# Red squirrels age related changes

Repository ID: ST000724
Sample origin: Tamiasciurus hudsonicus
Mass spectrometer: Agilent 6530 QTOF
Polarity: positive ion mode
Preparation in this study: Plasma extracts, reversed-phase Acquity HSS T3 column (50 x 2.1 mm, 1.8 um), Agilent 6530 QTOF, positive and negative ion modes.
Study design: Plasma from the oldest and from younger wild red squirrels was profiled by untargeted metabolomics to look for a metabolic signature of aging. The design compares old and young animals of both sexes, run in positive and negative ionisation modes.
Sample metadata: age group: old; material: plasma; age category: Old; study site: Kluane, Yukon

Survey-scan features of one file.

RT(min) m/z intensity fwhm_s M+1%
25.00 506.360 7.9e3 6 29
25.00 101.965 3.3e3 6 -
25.01 820.583 1.3e4 6 56
25.01 767.601 7.6e3 3 -
25.01 814.558 6.3e3 3 55
25.01 752.560 6.0e3 4 51
25.01 829.570 5.3e3 7 92
25.01 774.594 5.3e3 3 47
25.01 732.589 4.6e3 5 -
25.01 844.574 3.7e3 4 -
25.01 116.986 3.3e3 6 -
25.02 822.597 1.1e4 4 50
25.02 860.611 4.3e3 4 53
25.02 404.781 3.6e3 4 54
25.03 504.346 1.0e4 3 29
25.03 805.572 7.3e3 3 102
25.03 617.280 3.7e3 4 49
25.05 424.777 9.2e3 6 57
25.05 818.070 7.0e3 6 -
25.05 826.558 3.8e3 10 102
25.10 768.555 1.2e4 4 48
25.21 805.572 1.8e4 6 93
25.21 766.540 7.3e3 4 49
25.21 815.061 7.0e3 7 91
25.21 726.543 4.8e3 4 45
25.22 506.361 1.2e4 7 -
25.22 817.575 4.8e3 4 85
25.22 420.764 4.2e3 7 49
25.23 832.584 2.2e4 11 58
25.23 782.596 1.5e4 6 51
25.23 337.169 7.2e3 10 22
25.23 421.765 6.1e3 8 53
25.23 839.614 5.2e3 5 -
25.23 424.778 4.6e3 6 60
25.23 422.764 3.2e3 8 52
25.24 858.598 2.1e4 4 57
25.24 720.591 1.5e4 5 47
25.24 761.593 4.4e3 10 -
25.24 434.275 4.2e3 10 -
25.24 830.579 4.2e3 12 87
25.24 804.577 4.0e3 11 -
25.24 785.586 3.6e3 6 -
25.25 771.631 6.2e3 3 -
25.25 437.785 4.2e3 5 52
25.25 742.572 4.1e3 5 41
25.25 740.560 3.5e3 6 48
25.26 795.596 4.2e3 12 -
25.26 807.586 3.8e3 12 -
25.28 799.580 8.2e3 7 61
25.28 819.078 5.5e3 8 43
25.28 827.575 4.1e3 12 88
25.29 339.175 4.9e3 8 -
25.29 803.076 3.8e3 4 82
25.29 816.076 3.3e3 6 -
25.30 406.778 1.5e4 6 48
25.30 815.614 1.0e4 7 -
25.30 492.346 5.2e3 5 30
25.30 780.581 7.7e3 7 50
25.30 802.581 4.4e3 5 87
25.30 532.377 4.3e3 6 29
25.30 816.089 3.6e3 5 -
25.31 716.558 6.6e3 5 52
25.31 822.084 6.0e3 9 48
25.31 802.587 4.7e3 5 81
25.31 785.604 3.4e3 4 -
25.32 645.310 3.3e3 6 45
25.33 821.607 1.0e4 6 -
25.33 816.596 4.2e3 6 -
25.34 127.958 9.0e3 10 -
25.34 842.599 8.0e3 5 58
25.34 167.010 5.2e3 9 -
25.34 126.986 3.4e3 12 -
25.35 770.601 1.8e4 6 52
25.35 820.616 1.7e4 5 -
25.35 840.586 1.2e4 7 58
25.35 792.586 8.3e3 5 61
25.35 101.965 5.9e3 9 -
25.35 169.984 5.6e3 8 -
25.35 174.958 5.2e3 7 -
25.35 909.544 3.7e3 8 66
25.35 145.955 1.6e4 11 9
25.35 905.755 5.6e3 5 65
25.35 182.971 5.6e3 8 -
25.35 369.352 3.6e3 8 -
25.36 728.559 1.6e4 5 46
25.36 846.599 8.4e3 5 -
25.36 750.542 6.7e3 4 50
25.36 142.990 5.1e3 12 -
25.37 824.615 1.8e4 6 54
25.37 799.560 7.0e3 2 -
25.37 407.761 3.3e3 4 -
25.37 892.554 3.2e3 6 54
25.38 392.779 6.2e3 4 47
25.38 848.609 4.3e3 4 71
25.39 401.767 3.3e3 4 55
25.40 399.296 6.1e3 7 59
25.40 363.183 6.0e3 10 30
25.40 841.074 5.0e3 8 58
25.40 447.281 4.1e3 9 65
25.40 435.275 3.4e3 4 -
25.41 805.097 4.3e3 5 119
25.41 833.088 4.1e3 9 -
25.41 433.772 3.9e3 12 -
25.41 435.770 3.2e3 11 55
25.42 781.619 1.9e4 7 56
25.43 831.586 1.2e4 7 113
25.43 434.771 6.3e3 11 -
25.45 843.589 6.7e3 7 108
25.45 771.588 5.2e3 4 -
25.46 847.093 3.2e3 9 -
25.47 437.786 9.0e3 6 58
25.48 816.596 1.3e4 8 55
25.50 617.515 9.1e3 5 48
25.50 599.504 7.3e3 5 44
25.50 634.542 5.1e3 5 46
25.51 802.062 3.6e3 6 43
25.52 395.757 6.4e3 5 47
25.53 846.599 1.5e4 6 58
25.54 685.437 1.8e4 5 51
25.54 663.455 1.4e4 5 48
25.54 736.544 6.2e3 5 58
25.54 782.580 5.8e3 10 -
25.54 708.513 3.6e3 6 59
25.55 842.602 1.0e4 6 63
25.55 400.778 5.6e3 6 51
25.55 159.983 4.7e3 14 -
25.56 792.586 1.0e4 7 56
25.57 99.969 1.3e4 15 -
25.57 807.623 4.4e3 7 -
25.57 408.766 3.6e3 5 43
25.59 383.757 7.6e3 5 51
25.60 419.786 1.0e4 5 61
25.60 783.575 3.6e3 9 -
25.60 860.610 1.2e4 15 50
25.60 862.628 9.0e3 8 50
25.60 174.958 5.0e3 11 -
25.60 884.605 4.2e3 7 -
25.60 633.311 4.0e3 6 43
25.62 844.612 5.1e3 9 58
25.63 138.972 3.7e3 13 -
25.64 141.959 1.2e4 17 -
25.64 140.995 1.1e4 16 -
25.64 815.617 6.6e3 7 -
25.64 173.962 6.3e3 14 -
25.64 905.756 4.7e3 10 -
25.64 892.553 3.3e3 8 63
25.65 116.986 6.0e3 15 -
25.65 369.352 3.5e3 12 36
25.65 605.315 6.0e3 5 46
25.65 427.775 3.7e3 5 55
25.65 823.082 3.2e3 7 -
25.66 417.788 1.2e4 4 59
25.66 426.777 7.1e3 3 53
25.68 791.066 3.9e3 3 -
25.68 815.094 3.2e3 3 -
25.69 776.559 1.9e4 4 50
25.69 785.651 1.6e4 6 -
25.69 396.764 5.1e3 4 39
25.69 820.081 3.3e3 5 70
25.70 506.361 1.5e4 11 34
25.70 339.184 7.2e3 12 23
25.71 807.590 1.8e4 7 89
25.71 809.092 5.1e3 4 -
25.71 421.772 3.8e3 11 56
25.73 816.576 7.2e3 8 103
25.73 799.600 7.0e3 8 100
25.73 341.179 3.2e3 11 -
25.74 791.060 4.3e3 4 -
25.75 809.085 5.1e3 5 45
25.77 839.635 2.0e4 8 31
25.77 746.571 1.5e4 6 42
25.78 435.285 4.6e3 13 -
25.79 405.790 6.6e3 11 49
25.79 779.068 6.1e3 5 55
25.79 768.552 4.5e3 7 45
25.80 384.765 9.3e3 5 57
25.80 787.598 6.2e3 5 -
25.82 425.311 7.3e3 6 57
25.83 761.648 1.0e4 6 51
25.83 819.610 5.4e3 13 -
25.83 800.616 3.6e3 3 -
25.85 786.605 1.3e4 20 50
25.85 822.629 1.0e4 8 56
25.85 783.625 5.5e3 3 -
25.85 689.515 4.8e3 4 54
25.85 605.316 4.0e3 18 38
25.85 929.545 3.7e3 11 -
25.86 665.512 1.2e4 7 47
25.86 868.561 5.8e3 7 61
25.86 844.615 4.9e3 7 63
25.86 784.611 4.7e3 5 -
25.86 689.523 4.2e3 9 62
25.87 780.582 6.6e3 9 54
25.87 910.547 3.3e3 16 52
25.88 802.589 4.1e3 5 -
25.89 783.611 4.7e3 4 -
25.90 820.618 1.5e4 8 55
25.90 798.632 9.2e3 10 56
25.90 842.602 7.4e3 8 59
25.90 776.588 4.0e3 10 -
25.91 801.578 3.6e3 5 -
25.92 826.631 1.0e4 9 60
25.92 760.614 8.7e3 8 -
25.92 848.620 8.2e3 10 61
25.92 782.590 7.4e3 9 -
25.92 853.701 5.3e3 9 -
25.92 831.691 4.8e3 5 -
25.92 645.309 4.7e3 6 44
25.93 778.575 1.2e4 6 54
25.93 800.584 6.1e3 5 -
25.93 818.621 5.9e3 9 -
25.94 406.302 4.3e3 7 57
25.94 835.613 3.3e3 9 -
25.95 850.631 4.5e3 8 -
25.95 851.695 4.3e3 8 -
25.95 872.607 3.2e3 4 -
25.96 575.504 7.6e3 5 46
25.96 610.541 5.7e3 5 51
25.96 893.718 3.3e3 11 -
25.98 833.618 5.8e3 7 -
25.99 955.558 4.5e3 10 65
25.99 834.103 3.8e3 7 49
25.99 435.786 3.4e3 7 53
26.00 904.598 4.1e3 10 -
26.01 426.794 2.2e4 9 52
26.01 619.296 1.3e4 9 47
26.01 898.586 3.8e3 9 -
26.01 906.549 3.2e3 7 -
26.01 99.969 1.5e4 18 -
26.01 140.995 1.3e4 18 -
26.01 895.577 5.0e3 10 88
26.01 98.962 3.3e3 17 -
26.03 776.609 4.2e3 4 57
26.03 840.636 3.7e3 7 -
26.04 860.617 1.2e4 6 54
26.04 894.574 8.3e3 10 -
26.05 141.959 1.3e4 18 -
26.05 142.990 5.0e3 18 -
26.05 138.972 3.8e3 17 -
26.05 155.003 3.5e3 17 -
26.06 145.954 1.8e4 18 -
26.06 369.352 7.5e3 14 35
26.06 176.953 4.3e3 16 -
26.06 695.576 9.3e3 4 57
26.06 853.720 6.5e3 5 -
26.06 894.720 5.9e3 5 41
26.06 159.982 5.8e3 18 -
26.06 909.547 5.1e3 15 -
26.09 798.859 1.7e4 10 -
26.09 821.869 1.4e4 4 -
26.09 789.840 7.5e3 17 -
26.09 811.844 6.9e3 14 -
26.09 894.829 6.7e3 6 59
26.09 809.831 4.3e3 15 -
26.09 834.845 4.0e3 4 69
26.09 143.035 3.9e3 15 -
26.09 861.862 3.5e3 6 -
26.10 145.960 1.9e4 15 -
26.10 820.849 1.4e4 6 -
26.10 138.976 4.2e3 15 -
26.11 802.854 1.2e4 2 -
26.11 822.869 1.9e4 7 50
26.11 605.466 3.5e3 7 -
26.12 844.859 1.0e4 6 56
26.12 648.757 5.1e3 6 49
26.12 647.495 4.8e3 6 44
26.13 806.869 1.0e4 5 63
26.14 936.008 3.7e3 15 -
26.15 603.663 6.9e3 4 43
26.15 886.874 3.7e3 4 65
26.15 155.011 3.5e3 15 -
26.16 780.804 1.7e4 6 52
26.16 915.045 5.2e3 15 69
26.16 938.017 4.1e3 15 -
26.16 135.928 3.5e3 31 -
26.17 864.896 7.6e3 8 53
26.17 879.992 3.4e3 15 -
26.18 893.980 1.6e4 12 66
26.18 782.796 4.8e3 15 -
26.19 616.720 2.1e4 6 45
26.19 760.798 3.9e3 14 57
26.20 594.731 1.5e4 6 47
26.20 778.800 8.0e3 9 44
26.20 339.351 3.7e3 7 32
26.21 619.687 1.5e4 6 43
26.21 756.798 1.3e4 10 50
26.21 786.826 1.2e4 15 -
26.21 576.713 9.8e3 5 43
26.21 777.815 9.8e3 6 -
26.21 812.846 5.3e3 15 -
26.21 657.657 5.0e3 8 -
26.21 337.335 3.6e3 6 27
26.21 329.301 1.1e4 6 42
26.21 787.841 6.5e3 15 -
26.21 650.741 6.3e3 8 51
26.21 714.643 6.0e3 6 55
26.21 675.628 4.4e3 7 50
26.22 664.761 1.5e4 7 51
26.22 772.831 1.3e4 9 57
26.22 699.658 5.7e3 5 61
26.22 703.681 3.9e3 5 -
26.22 784.805 3.3e3 9 -
26.23 691.712 9.3e3 6 46
26.23 569.506 7.1e3 6 46
26.23 768.794 3.6e3 7 59
26.24 770.814 8.1e3 6 50
26.24 706.765 3.7e3 6 -
26.24 765.808 3.6e3 13 -
26.25 840.886 1.4e4 10 52
26.26 794.824 5.7e3 9 59
26.26 862.876 7.2e3 8 63
26.26 167.022 5.9e3 15 -
26.28 730.771 1.9e4 7 47
26.28 653.651 9.4e3 7 38
26.28 752.762 8.1e3 7 -
26.28 813.903 4.7e3 6 -
26.28 753.776 3.8e3 5 -
26.29 824.851 2.0e4 7 53
26.29 832.894 9.0e3 4 59
26.29 922.276 8.1e3 16 28
26.29 924.030 4.3e3 17 -
26.29 98.957 3.2e3 15 -
26.31 141.964 1.4e4 15 -
26.31 173.975 7.7e3 15 -
26.31 174.971 7.4e3 15 -
26.31 176.967 5.4e3 15 -
26.31 133.933 4.4e3 15 -
26.31 934.037 4.0e3 11 -
26.31 906.018 2.1e4 17 -
26.31 851.950 1.1e4 15 63
26.31 902.993 1.0e4 5 -
26.31 908.023 6.9e3 4 53
26.31 101.961 6.6e3 15 -
26.31 901.004 6.3e3 16 -
26.31 182.985 6.1e3 15 -
26.31 701.737 5.5e3 5 -
26.31 932.987 4.4e3 11 -
26.31 881.998 3.5e3 15 64
26.31 897.014 3.3e3 10 -
26.34 852.712 7.7e3 9 -
26.34 142.990 5.7e3 32 -
26.34 701.555 5.6e3 8 -
26.34 841.656 5.4e3 14 -
26.34 914.784 3.5e3 10 -
26.34 773.628 3.2e3 6 -
26.35 931.713 7.5e3 9 -
26.35 636.558 5.6e3 7 -
26.36 906.762 1.4e4 10 -
26.36 637.497 9.1e3 3 -
26.36 879.742 3.3e3 7 -
26.37 854.728 6.5e3 9 51
26.37 909.557 5.4e3 14 -
26.37 923.767 4.4e3 8 -
26.37 909.777 3.9e3 8 -
26.37 924.784 3.8e3 10 68
26.37 627.537 3.4e3 26 -
26.38 905.759 2.2e4 9 -
26.38 369.353 1.6e4 9 -
26.38 851.711 1.2e4 9 -
26.38 932.717 4.9e3 10 -
26.38 690.608 4.4e3 9 -
26.38 664.589 3.7e3 7 -
26.38 889.701 3.6e3 6 -
26.38 666.615 3.6e3 6 -
26.39 907.763 8.3e3 10 46
26.39 897.715 7.1e3 10 -
26.39 133.931 5.0e3 47 -
26.39 895.745 3.6e3 7 -
26.39 74.097 3.2e3 9 -
26.40 141.959 1.4e4 32 -
26.40 173.962 7.9e3 32 -
26.40 101.965 6.2e3 32 -
26.40 176.953 5.3e3 32 -
26.40 601.520 3.7e3 8 46
26.41 145.955 1.8e4 32 -
26.41 99.969 1.6e4 32 -
26.41 903.739 7.9e3 10 44
26.41 689.571 3.9e3 9 -
26.41 698.596 3.8e3 9 -
26.41 98.962 3.2e3 32 -
26.41 214.987 3.2e3 32 -
26.41 629.515 9.0e3 8 48
26.41 174.958 8.5e3 32 -
26.41 900.737 7.6e3 7 -
26.41 169.984 6.7e3 32 -
26.41 159.983 6.5e3 32 -
26.41 167.010 6.3e3 32 -
26.41 898.718 4.7e3 9 -
26.41 929.776 3.8e3 7 -
26.42 185.988 3.4e3 32 -
26.43 186.982 1.7e4 32 -
26.43 135.926 3.8e3 34 -
26.44 155.003 3.8e3 32 -
26.48 824.649 8.3e3 9 70
26.48 862.629 7.5e3 8 58
26.48 605.316 6.7e3 8 47
26.48 406.796 5.1e3 7 57
26.48 867.622 4.1e3 5 -
26.49 846.639 6.9e3 7 68
26.50 413.311 1.3e4 8 58
